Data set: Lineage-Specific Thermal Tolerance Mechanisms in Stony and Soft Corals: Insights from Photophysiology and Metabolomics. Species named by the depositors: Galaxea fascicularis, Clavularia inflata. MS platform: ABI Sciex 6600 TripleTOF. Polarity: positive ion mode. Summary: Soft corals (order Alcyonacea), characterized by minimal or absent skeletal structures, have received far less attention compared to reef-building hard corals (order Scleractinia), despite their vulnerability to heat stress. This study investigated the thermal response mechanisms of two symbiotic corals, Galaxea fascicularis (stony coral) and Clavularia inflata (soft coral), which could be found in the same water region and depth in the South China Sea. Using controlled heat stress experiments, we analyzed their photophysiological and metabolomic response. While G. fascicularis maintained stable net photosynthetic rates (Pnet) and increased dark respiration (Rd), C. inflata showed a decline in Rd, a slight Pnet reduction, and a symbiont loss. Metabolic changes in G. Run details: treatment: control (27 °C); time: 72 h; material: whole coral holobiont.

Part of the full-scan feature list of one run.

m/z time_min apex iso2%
189.087 0.93 5.1e6 -
403.284 0.93 4.9e6 -
321.279 0.93 4.4e6 -
574.432 0.93 4.3e6 -
792.567 0.93 3.6e6 -
303.268 0.93 3.1e6 -
174.987 0.93 2.9e6 -
251.201 0.93 2.7e6 -
165.029 0.93 2.7e6 -
176.984 0.93 2.5e6 -
174.103 0.93 2.4e6 -
189.113 0.93 2.3e6 -
582.364 0.93 2.0e6 -
161.107 0.93 1.9e6 -
596.413 0.93 1.9e6 -
162.077 0.93 1.9e6 -
311.237 0.93 1.7e6 -
473.177 0.93 1.7e6 -
186.103 0.93 1.5e6 -
72.081 0.93 1.5e6 -
301.139 0.93 1.4e6 -
159.092 0.93 1.3e6 -
119.061 0.93 1.1e6 -
109.076 0.94 9.9e6 -
369.264 0.94 6.3e6 -
600.240 0.94 1.5e6 -
240.098 0.94 1.4e6 -
293.284 0.94 1.4e6 -
259.129 0.94 1.3e6 -
343.113 0.94 1.2e6 -
191.154 0.94 1.1e6 -
336.261 0.94 1.1e6 -
173.133 0.94 1.1e6 -
864.626 0.95 2.0e6 -
444.198 0.95 1.5e6 -
946.550 0.95 1.2e6 -
365.269 0.96 1.6e7 -
434.322 0.96 1.0e7 -
430.183 0.96 8.1e6 -
317.134 0.96 7.1e6 -
